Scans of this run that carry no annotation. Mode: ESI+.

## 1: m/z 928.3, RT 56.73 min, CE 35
strong (>30%): 430.1 891.5
medium (5-30%): 341.3 342.2 343.2 355.1 356.2 357.2 358.3 371.0 372.0 374.1 429.1 431.1 432.2 445.2 446.1 892.7

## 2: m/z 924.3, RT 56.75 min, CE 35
strong (>30%): 355.1 429.1 888.6
medium (5-30%): 281.1 325.1 341.0 371.1 445.1 502.9 519.0 576.6 650.6 887.9
weak (<5%): 267.2

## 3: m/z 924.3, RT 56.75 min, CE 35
strong (>30%): 355.2 429.1 888.5 889.4
medium (5-30%): 267.3 281.3 326.3 341.1 356.2 370.9 372.0 430.1 445.1 446.1 504.0 650.3 890.0 907.5

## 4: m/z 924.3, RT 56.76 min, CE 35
strong (>30%): 429.1 889.6
medium (5-30%): 281.2 341.1 355.1 356.2 371.1 372.1 430.1 445.1 446.1 890.8
weak (<5%): 325.2 503.0 888.3

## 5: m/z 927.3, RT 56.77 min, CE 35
strong (>30%): 355.2 429.0 430.1 431.2 890.6 891.6
medium (5-30%): 325.3 327.1 341.0 357.2 370.9 372.1 373.2 445.1 504.7 578.2 841.5 875.1

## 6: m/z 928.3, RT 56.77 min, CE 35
strong (>30%): 355.2 429.1 431.0 432.0 891.5
medium (5-30%): 282.4 283.1 341.1 343.1 356.0 357.2 370.9 373.0 430.1 520.9 869.8 890.8 892.6

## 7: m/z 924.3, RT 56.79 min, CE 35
strong (>30%): 355.1 429.0 888.6
medium (5-30%): 267.1 281.1 325.1 341.1 371.0 444.9 503.0 518.8 650.7 887.9

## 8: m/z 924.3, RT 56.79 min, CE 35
strong (>30%): 355.1 429.0 888.7 889.7
medium (5-30%): 281.2 341.2 342.1 356.3 371.1 430.1 444.9 446.2 503.0 650.1 824.6 840.5 902.3 907.7

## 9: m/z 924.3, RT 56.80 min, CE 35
strong (>30%): 429.0 430.2 889.7
medium (5-30%): 281.1 282.1 341.1 342.2 355.0 356.1 371.1 372.0 445.0 888.9 890.9
weak (<5%): 431.3 446.1 503.1 873.1

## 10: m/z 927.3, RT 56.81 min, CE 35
strong (>30%): 429.2 431.2 890.7 891.8
medium (5-30%): 327.3 342.1 343.1 355.4 356.2 357.2 430.1 432.1 447.1 504.1 651.8 841.4 889.9 908.6

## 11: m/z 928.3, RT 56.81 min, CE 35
strong (>30%): 356.1 357.2 429.0 430.1 431.1 891.1 891.8
medium (5-30%): 327.2 343.1 344.2 355.2 358.1 372.1 373.0 432.1 447.1 505.2 892.8

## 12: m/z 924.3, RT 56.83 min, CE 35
strong (>30%): 355.2 429.1 888.7
medium (5-30%): 267.2 281.2 325.1 341.1 371.0 444.9 502.9 518.9 888.0
weak (<5%): 576.8

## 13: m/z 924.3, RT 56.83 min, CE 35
strong (>30%): 355.2 429.1 445.1 887.9 888.8 889.7
medium (5-30%): 281.2 325.1 341.1 356.1 371.0 430.1 502.8 518.8 576.7 840.0 866.5 901.2

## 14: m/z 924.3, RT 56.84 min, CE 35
strong (>30%): 429.1 430.1 889.7 890.7
medium (5-30%): 281.1 341.2 342.1 355.2 356.3 370.8 371.9 431.1 445.2 446.0 840.1 840.7 865.5 889.0

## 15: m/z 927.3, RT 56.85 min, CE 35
strong (>30%): 356.5 357.3 373.2 429.1 430.1 431.2 841.5 890.3 891.6
medium (5-30%): 325.2 343.1 355.2 372.5 432.4 446.0 447.4 505.1 653.5

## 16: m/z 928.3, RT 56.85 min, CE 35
strong (>30%): 431.2 891.5 892.5
medium (5-30%): 282.6 342.0 355.2 356.3 357.3 358.1 373.0 429.0 430.1 432.1 433.0 671.7 795.6 869.8 890.3

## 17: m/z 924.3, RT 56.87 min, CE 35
strong (>30%): 355.1 429.0 888.6
medium (5-30%): 267.1 281.2 325.1 341.1 371.1 445.0 503.1 518.9 650.8

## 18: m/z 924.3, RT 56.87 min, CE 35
strong (>30%): 355.1 429.1 888.1 889.0
medium (5-30%): 281.2 325.2 341.1 356.2 371.1 372.1 430.2 445.0 502.9 577.3 643.4 650.7 839.1 890.0

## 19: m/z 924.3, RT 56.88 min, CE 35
strong (>30%): 429.1 889.6
medium (5-30%): 281.2 325.0 341.1 342.1 355.1 356.2 371.0 372.1 430.1 430.9 445.0 445.7 504.2 840.1 888.7 890.7

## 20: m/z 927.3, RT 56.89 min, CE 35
strong (>30%): 355.1 429.1 430.0 431.0 890.7 891.7
medium (5-30%): 283.3 356.1 358.2 371.1 372.0 431.8 447.1 841.3 867.5 869.7 881.6 908.9

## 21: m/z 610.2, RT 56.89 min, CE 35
strong (>30%): 355.1
medium (5-30%): 267.1 281.2 371.1
weak (<5%): 221.2 285.0

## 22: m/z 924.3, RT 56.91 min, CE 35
strong (>30%): 355.1 429.0 888.7
medium (5-30%): 267.2 281.1 325.2 341.1 371.0 445.0 502.9 518.9 650.3 887.9

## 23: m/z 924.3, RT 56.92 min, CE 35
strong (>30%): 355.2 429.0 430.1 888.2 889.0 889.8
medium (5-30%): 281.1 325.1 341.2 356.1 445.1 577.4 668.7 788.7 839.1 839.9 840.5 856.5

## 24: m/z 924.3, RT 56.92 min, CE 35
strong (>30%): 429.1 431.1 789.6 840.2 857.4 858.3 879.3 889.7 890.6
medium (5-30%): 325.2 355.1 372.2 429.9 447.0 755.5 841.4 856.8 880.2

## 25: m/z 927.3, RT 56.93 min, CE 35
strong (>30%): 790.6 858.3 859.4 880.3 881.4
medium (5-30%): 430.1 431.1 777.2 791.6 796.6 841.5 842.5 866.9 891.6 904.2
weak (<5%): 461.8 814.2 892.6

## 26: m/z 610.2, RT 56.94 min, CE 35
strong (>30%): 355.1
medium (5-30%): 221.2 267.1 281.1 371.0 542.8

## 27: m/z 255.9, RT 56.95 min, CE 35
strong (>30%): 215.0

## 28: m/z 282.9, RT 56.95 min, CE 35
strong (>30%): 214.9 241.9
medium (5-30%): 134.1 210.3 211.1 240.9 247.3 255.3 259.7 262.3 264.2 265.2 266.2 267.2 268.5 271.1
weak (<5%): 254.3 279.7

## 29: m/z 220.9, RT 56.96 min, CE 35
strong (>30%): 90.9
medium (5-30%): 177.0 179.1 180.1 200.3 209.1
weak (<5%): 203.2 211.8

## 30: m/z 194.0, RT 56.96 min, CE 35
strong (>30%): 152.9

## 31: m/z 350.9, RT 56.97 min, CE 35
strong (>30%): 215.0 282.9
medium (5-30%): 221.0 299.9 327.5 328.2 330.1 333.3 339.2 341.3
weak (<5%): 300.7 310.0

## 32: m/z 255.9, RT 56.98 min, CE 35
strong (>30%): 214.9
medium (5-30%): 232.6
weak (<5%): 216.1

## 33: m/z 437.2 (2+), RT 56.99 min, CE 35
strong (>30%): 299.0 413.7 575.5
medium (5-30%): 281.0 295.1 316.9 340.0 414.4 428.0 611.3
weak (<5%): 309.4 316.3

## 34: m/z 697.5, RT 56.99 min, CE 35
strong (>30%): 599.4
medium (5-30%): 679.5

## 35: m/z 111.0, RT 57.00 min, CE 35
strong (>30%): 90.4 99.3

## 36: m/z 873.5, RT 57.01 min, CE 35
strong (>30%): 319.3 455.4 519.2 543.2 593.3 729.5
medium (5-30%): 281.1 313.4 337.4 375.5 431.4 505.2 561.2 611.3 617.4 635.3 827.4 855.6

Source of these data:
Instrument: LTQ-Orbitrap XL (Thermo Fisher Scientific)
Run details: blank or medium control
Project: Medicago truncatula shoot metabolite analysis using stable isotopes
